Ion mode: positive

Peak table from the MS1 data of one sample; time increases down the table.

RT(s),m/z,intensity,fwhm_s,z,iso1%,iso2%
161,128.955,4.7e1,10,-,-,-
161,111.989,1.3e1,3,-,-,-
162,145.937,1.4e1,6,-,-,-
163,115.972,1.0e1,3,-,-,-
164,404.154,3.3e1,7,-,-,-
164,201.134,1.5e1,3,-,-,-
164,173.135,1.3e1,3,-,-,-
164,117.937,1.3e1,4,-,-,-
164,130.014,1.2e1,6,-,-,-
165,100.510,7.3e0,3,-,-,-
166,308.100,2.4e1,2,-,-,-
166,110.021,1.0e1,11,-,-,-
166,139.029,9.1e0,8,-,-,-
167,158.009,2.0e1,5,-,-,-
167,243.142,1.4e1,3,-,-,-
169,186.964,2.8e1,7,-,-,-
169,111.986,1.2e1,6,-,-,-
170,116.976,8.1e0,3,-,-,-
170,154.996,7.9e0,7,-,-,-
171,145.930,1.2e1,4,-,-,-
171,259.051,9.8e0,3,-,-,-
171,219.056,2.2e1,3,-,-,-
172,112.964,1.9e1,10,-,-,-
174,158.011,2.9e1,6,-,-,-
174,169.985,1.2e1,7,-,-,-
174,102.017,1.2e1,10,-,-,-
174,112.017,1.2e1,3,-,-,-
174,231.176,2.3e1,4,-,-,-
175,363.168,1.2e1,4,-,-,-
175,112.957,1.2e1,7,-,-,-
175,145.933,1.5e1,6,-,-,-
176,135.106,2.3e1,3,-,-,-
176,112.021,7.6e0,5,-,-,-
177,128.953,4.4e1,6,-,-,-
177,115.973,1.0e1,7,-,-,-
179,110.023,1.1e1,3,-,-,-
179,139.025,8.1e0,5,-,-,-
179,141.962,4.5e1,22,-,-,-
179,156.967,9.5e0,6,-,-,-
180,130.013,9.6e0,5,-,-,-
182,112.018,7.6e0,8,-,-,-
183,186.959,3.3e1,4,-,-,-
185,231.177,4.1e1,3,-,-,-
186,143.962,8.1e0,3,-,-,-
187,229.163,3.1e1,6,-,-,-
187,115.967,1.2e1,11,-,-,-
188,158.009,2.9e1,9,-,-,-
188,169.986,1.5e1,6,-,-,-
189,114.975,1.3e1,11,-,-,-
189,159.968,1.0e1,4,-,-,-
190,186.965,2.7e1,13,-,-,-
190,156.970,1.1e1,6,-,-,-
191,130.014,1.1e1,10,-,-,-
192,128.959,4.6e1,3,-,-,-
192,110.021,1.0e1,16,-,-,-
193,443.033,1.8e1,2,-,-,-
193,159.970,1.3e1,7,-,-,-
194,307.174,2.4e1,4,-,-,-
194,117.934,8.1e0,5,-,-,-
195,141.963,3.6e1,15,-,-,-
195,112.022,1.1e1,7,-,-,-
195,186.959,2.7e1,12,-,-,-
195,111.987,1.5e1,5,-,-,-
196,126.958,8.1e0,4,-,-,-
196,158.005,2.7e1,4,-,-,-
196,145.934,1.3e1,7,-,-,-
196,155.000,1.1e1,3,-,-,-
198,359.241,4.8e1,2,-,-,-
198,139.032,1.0e1,3,-,-,-
198,169.980,9.1e0,3,-,-,-
198,130.013,1.0e1,15,-,-,-
198,139.990,8.0e0,4,-,-,-
198,202.956,7.3e0,4,-,-,-
200,139.026,1.1e1,4,-,-,-
201,102.017,1.7e1,7,-,-,-
201,730.165,2.3e1,2,-,-,-
202,111.022,2.9e1,29,-,-,-
204,154.998,7.5e0,4,-,-,-
205,158.008,2.6e1,9,-,-,-
205,115.967,1.1e1,5,-,-,-
205,145.932,9.1e0,7,-,-,-
205,169.981,9.1e0,7,-,-,-
205,117.940,8.3e0,8,-,-,-
207,158.011,2.3e1,3,-,-,-
207,110.021,1.3e1,4,-,-,-
209,111.985,1.4e1,3,-,-,-
209,143.966,9.1e0,4,-,-,-
210,186.962,3.5e1,17,-,-,-
210,141.966,3.2e1,5,-,-,-
210,110.024,1.2e1,5,-,-,-
211,611.165,3.1e1,3,-,-,-
211,112.960,1.4e1,7,-,-,-
211,757.197,8.1e0,3,-,-,-
211,112.018,1.6e1,7,-,-,-
212,158.009,2.5e1,14,-,-,-
212,102.018,1.0e1,5,-,-,-
213,159.972,1.0e1,2,-,-,-
213,100.510,9.1e0,10,-,-,-
213,111.988,9.1e0,5,-,-,-
215,139.031,1.6e1,5,-,-,-
216,564.162,8.8e0,4,-,-,-
217,580.139,3.1e1,3,-,-,-
217,563.144,2.8e1,3,-,-,-
218,141.962,2.9e1,6,-,-,-
218,177.062,2.7e1,6,-,-,-
219,117.938,9.5e0,3,-,-,-
219,727.214,1.1e1,2,-,-,-
220,295.176,2.3e1,2,-,-,-
220,111.983,1.7e1,5,-,-,-
220,757.198,1.1e1,6,-,-,-
220,159.975,1.0e1,3,-,-,-
220,130.014,1.1e1,6,-,-,-
221,128.956,3.6e1,5,-,-,-
221,141.967,3.6e1,4,-,-,-
223,128.954,3.7e1,6,-,-,-
223,112.018,1.3e1,7,-,-,-
223,145.939,1.5e1,5,-,-,-
224,114.974,1.3e1,4,-,-,-
224,158.006,2.5e1,3,-,-,-
225,102.013,1.1e1,5,-,-,-
225,159.972,1.0e1,4,-,-,-
226,115.972,1.5e1,3,-,-,-
226,265.164,2.5e1,4,-,-,-
226,130.013,9.4e0,8,-,-,-
227,117.937,7.7e0,4,-,-,-
228,613.159,4.1e1,4,-,-,-
228,634.066,1.8e1,3,-,-,-
228,100.510,1.0e1,5,-,-,-
228,563.146,2.9e1,4,-,-,-
228,318.036,1.4e1,5,-,-,-
228,143.961,1.0e1,4,-,-,-
229,579.138,2.5e1,6,-,-,-
229,611.167,8.1e0,3,-,-,-
230,145.933,1.1e1,6,-,-,-
230,406.174,2.7e1,5,-,-,-
231,112.967,1.1e1,4,-,-,-
231,110.024,9.1e0,4,-,-,-
231,613.149,4.5e1,2,-,-,-
231,635.075,3.5e1,3,-,-,-
231,1162.332,1.2e1,2,-,-,-
231,410.180,1.1e1,3,-,-,-
232,608.106,2.5e1,6,-,-,-
233,587.147,2.6e1,4,-,-,-
233,1183.232,1.0e1,3,-,-,-
233,159.971,1.0e1,8,-,-,-
233,171.999,1.0e1,9,-,-,-
234,114.969,1.4e1,7,-,-,-
234,169.988,1.2e1,9,-,-,-
234,723.093,4.1e1,3,-,-,-
236,609.155,4.4e1,3,-,-,-
236,633.153,3.7e1,4,-,-,-
236,158.008,2.7e1,17,-,-,-
236,334.047,1.2e1,2,-,-,-
236,663.085,1.3e1,4,-,-,-
237,787.233,1.1e1,4,-,-,-
238,757.231,4.7e1,3,-,-,-
238,325.143,3.0e1,4,-,-,-
238,186.964,3.1e1,13,-,-,-
238,727.231,2.8e1,4,-,-,-
238,112.959,9.6e0,5,-,-,-
239,291.188,1.9e1,3,-,-,-
239,115.967,1.6e1,5,-,-,-
239,102.016,1.4e1,13,-,-,-
239,169.982,1.0e1,11,-,-,-
239,112.964,1.1e1,10,-,-,-
240,337.057,4.6e1,4,-,-,-
242,117.939,9.1e0,4,-,-,-
242,130.969,4.9e1,5,-,-,-
242,652.818,4.4e1,2,-,-,-
242,130.011,1.6e1,6,-,-,-
242,142.969,9.6e0,4,-,-,-
243,113.969,4.4e1,5,-,-,-
243,100.511,1.0e1,5,-,-,-
244,141.963,4.0e1,21,-,-,-
245,701.101,1.7e1,3,-,-,-
245,422.074,1.7e1,3,-,-,-
246,451.015,1.3e1,3,-,-,-
247,159.966,1.1e1,3,-,-,-
248,448.103,4.7e1,3,-,-,-
248,151.044,4.1e1,3,-,-,-
248,171.998,8.1e0,6,-,-,-
249,618.075,4.6e1,2,-,-,-
249,1182.220,2.9e1,3,-,-,-
249,1184.266,1.3e1,2,-,-,-
249,565.391,9.5e0,4,-,-,-
249,957.188,8.1e0,4,-,-,-
250,592.116,3.2e1,2,-,-,-
250,665.091,2.2e1,3,-,-,-
250,900.150,1.0e1,3,2,70,-
251,112.960,1.1e1,5,-,-,-
252,111.990,1.3e1,9,-,-,-
253,603.128,7.1e0,3,-,-,-
253,596.168,3.6e1,3,-,-,-
254,610.282,2.2e1,4,-,-,-
254,592.261,8.6e0,3,-,-,-
254,111.984,2.0e1,8,-,-,-
254,102.015,1.2e1,10,-,-,-
254,117.938,9.1e0,5,-,-,-
255,610.273,3.1e1,5,-,-,-
256,102.013,9.3e0,4,-,-,-
257,648.580,2.5e1,4,-,-,-
257,945.661,1.6e1,4,-,-,-
257,1246.286,1.0e1,4,-,-,-
257,130.010,7.1e0,4,-,-,-
257,1244.259,4.5e1,3,-,-,-
257,1838.443,1.5e1,3,-,-,-
258,529.053,3.7e1,3,-,-,-
258,651.096,3.6e1,4,-,-,-
258,325.051,2.3e1,4,-,-,-
258,633.128,2.1e1,4,-,-,-
258,110.022,1.6e1,8,-,-,-
259,145.936,1.3e1,8,-,-,-
259,577.169,2.0e1,5,-,-,-
259,100.510,1.2e1,8,-,-,-
259,155.002,9.1e0,4,-,-,-
260,279.173,1.9e1,3,-,-,-
260,141.963,3.1e1,12,-,-,-
261,102.017,1.2e1,6,-,-,-
262,186.964,4.5e1,16,-,-,-
262,111.988,1.6e1,8,-,-,-
262,115.967,1.4e1,14,-,-,-
262,171.995,1.0e1,7,-,-,-
262,169.981,8.1e0,3,-,-,-
262,158.008,2.5e1,21,-,-,-
262,114.970,1.0e1,6,-,-,-
263,179.077,4.6e1,3,-,-,-
263,197.083,2.2e1,3,-,-,-
263,105.035,1.9e1,3,-,-,-
263,518.223,1.8e1,3,-,-,-
263,537.219,7.6e0,4,-,-,-
264,811.103,1.8e1,3,-,-,-
264,112.960,1.2e1,3,-,-,-
265,663.127,1.6e1,3,-,-,-
265,841.131,3.6e1,4,-,-,-
265,819.211,2.8e1,3,-,-,-
265,219.105,2.3e1,3,-,-,-
265,421.070,1.2e1,3,-,-,-
266,820.225,1.0e1,4,-,-,-
266,678.594,9.1e0,4,-,-,-
267,100.507,8.1e0,9,-,-,-
268,171.999,1.1e1,5,-,-,-
268,141.965,3.5e1,4,-,-,-
268,158.005,2.5e1,7,-,-,-
268,112.967,8.3e0,5,-,-,-
269,145.934,1.1e1,6,-,-,-
269,111.989,2.1e1,5,-,-,-
269,536.238,1.6e1,6,-,-,-
269,139.988,8.9e0,8,-,-,-
270,374.235,2.2e1,3,-,-,-
270,169.984,1.2e1,2,-,-,-
271,102.018,1.4e1,5,-,-,-
271,802.235,1.2e1,4,-,-,-
271,182.982,1.2e1,5,-,-,-
271,653.141,4.7e1,3,1,57,-
271,682.153,2.8e1,3,-,-,-
271,159.971,1.4e1,4,-,-,-
272,596.175,2.9e1,2,-,-,-
273,597.187,9.1e0,7,-,-,-
274,757.200,1.9e1,5,-,-,-
275,186.962,3.9e1,16,1,16,-
275,158.009,2.7e1,10,-,-,-
276,100.511,1.1e1,6,-,-,-
277,158.005,2.5e1,8,-,-,-
277,370.251,2.3e1,3,-,-,-
277,117.938,1.1e1,4,-,-,-
278,356.236,2.3e1,4,-,-,-
278,171.999,1.4e1,3,-,-,-
279,369.136,8.1e0,3,-,-,-
279,521.204,3.6e1,4,-,-,-
279,669.174,3.5e1,3,-,-,-
279,137.064,2.0e1,3,-,-,-
279,340.143,1.3e1,3,-,-,-
280,787.209,2.6e1,4,-,-,-
281,595.169,3.4e1,10,-,-,-
282,540.246,1.6e1,2,-,-,-
282,115.967,1.2e1,6,-,-,-
283,111.987,1.8e1,14,-,-,-
283,577.162,2.2e1,3,-,-,-
283,596.175,1.2e1,10,-,-,-
283,533.208,1.0e1,2,-,-,-
284,111.119,7.1e0,3,-,-,-
284,159.969,1.2e1,9,-,-,-
285,145.931,1.1e1,5,-,-,-
285,139.025,9.1e0,7,-,-,-
285,100.512,9.1e0,5,-,-,-
286,321.066,2.7e1,3,-,-,-
287,801.244,3.2e1,3,1,44,-
287,158.005,2.4e1,4,-,-,-
287,115.968,1.6e1,7,-,-,-
288,577.172,1.7e1,6,-,-,-
291,855.156,4.2e1,5,-,-,-
291,823.212,2.6e1,4,-,-,-
291,856.138,1.4e1,3,-,-,-
291,429.081,1.3e1,4,-,-,-
291,148.053,1.0e1,5,-,-,-
291,854.147,3.1e1,4,-,-,-
291,678.096,2.3e1,3,-,-,-
291,795.121,1.7e1,4,-,-,-
291,833.237,1.7e1,3,-,-,-
292,744.211,2.9e1,4,-,-,-
292,428.077,1.7e1,3,-,-,-
292,159.974,1.5e1,7,-,-,-
292,763.202,1.1e1,3,-,-,-
292,809.165,1.1e1,4,-,-,-
293,793.201,4.0e1,4,-,-,-
293,797.673,2.4e1,4,-,-,-
293,1541.407,1.3e1,3,-,-,-
293,649.091,2.8e1,3,-,-,-
293,413.067,2.5e1,4,2,36,-
293,648.093,2.3e1,4,-,-,-
293,777.192,1.1e1,3,-,-,-
294,178.066,9.1e0,4,-,-,-
294,172.001,1.2e1,12,-,-,-
295,385.133,4.7e1,3,-,-,-
295,657.217,2.1e1,3,-,-,-
295,347.089,4.5e1,8,-,-,-
295,301.072,1.7e1,3,-,-,-
296,186.961,3.8e1,6,-,-,-
296,595.169,3.0e1,5,-,-,-
296,577.168,2.4e1,5,-,-,-
296,112.960,1.4e1,6,-,-,-
296,128.956,4.1e1,3,-,-,-
296,111.520,9.1e0,4,-,-,-
297,516.166,2.2e1,3,-,-,-
297,169.983,1.4e1,9,-,-,-
297,495.150,1.0e1,5,-,-,-
297,581.165,1.0e1,5,-,-,-
298,100.510,1.1e1,3,-,-,-
298,236.944,9.1e0,8,-,-,-
299,145.934,1.0e1,4,-,-,-
299,182.978,1.3e1,5,-,-,-
299,325.115,8.1e0,3,-,-,-
300,154.999,1.1e1,8,-,-,-
301,801.206,1.6e1,4,-,-,-
301,141.961,3.3e1,12,-,-,-
302,100.513,9.1e0,6,-,-,-
302,661.174,7.1e0,4,-,-,-
302,111.520,1.0e1,2,-,-,-
303,595.159,1.7e1,4,-,-,-
303,115.970,1.6e1,13,-,-,-
303,569.821,1.4e1,3,-,-,-
303,589.196,3.7e1,3,-,-,-
303,609.189,2.0e1,4,-,-,-
303,145.932,1.4e1,3,-,-,-
304,102.015,1.0e1,5,-,-,-
304,117.935,8.1e0,6,-,-,-
304,655.208,1.2e1,4,-,-,-
305,347.082,3.2e1,3,-,-,-
306,115.967,1.9e1,19,-,-,-
306,598.261,7.3e0,4,-,-,-
306,186.961,3.7e1,5,-,-,-
307,742.215,4.5e1,3,-,-,-
307,114.973,1.3e1,2,-,-,-
307,130.014,1.2e1,3,-,-,-
308,169.985,1.6e1,5,-,-,-
308,569.185,1.0e1,3,-,-,-
309,112.965,1.4e1,5,-,-,-
309,102.017,1.4e1,3,-,-,-
309,133.102,8.1e0,5,-,-,-
309,141.964,3.6e1,16,-,-,-
309,191.148,1.5e1,4,-,-,-
310,145.937,1.9e1,5,-,-,-
310,594.282,1.4e1,7,-,-,-
310,159.965,1.0e1,4,-,-,-
311,171.997,1.2e1,10,-,-,-
312,130.014,1.5e1,7,-,-,-
313,149.960,7.8e0,9,-,-,-
314,186.960,3.8e1,7,-,-,-
314,154.993,1.2e1,5,-,-,-
315,263.982,2.8e1,4,-,-,-
315,401.162,1.5e1,3,-,-,-
315,123.048,1.1e1,5,-,-,-
316,111.989,2.6e1,7,-,-,-
316,159.967,1.5e1,4,-,-,-
317,172.000,1.2e1,7,-,-,-
317,111.022,4.7e1,8,-,-,-
318,588.087,4.6e1,4,-,-,-
318,117.964,9.6e0,9,-,-,-
318,1038.188,4.6e1,4,-,-,-
318,331.084,3.5e1,4,-,-,-
318,522.261,2.3e1,6,-,-,-
318,757.199,1.6e1,3,-,-,-
318,830.190,1.3e1,4,-,-,-
319,492.136,3.7e1,4,-,-,-
319,117.937,9.2e0,3,-,-,-
319,208.946,8.6e0,3,-,-,-
319,145.932,1.3e1,4,-,-,-
320,156.969,9.1e0,5,-,-,-
320,102.014,9.3e0,4,-,-,-
321,133.106,3.7e1,3,-,-,-
322,171.998,1.4e1,4,-,-,-
322,159.966,9.2e0,2,-,-,-
323,112.018,2.6e1,20,-,-,-
324,185.121,8.1e0,4,-,-,-
325,155.000,1.2e1,4,-,-,-
325,114.973,1.2e1,12,-,-,-
326,158.007,2.5e1,13,-,-,-
327,141.961,3.3e1,5,-,-,-
328,159.967,1.4e1,3,-,-,-
328,115.965,1.4e1,7,-,-,-
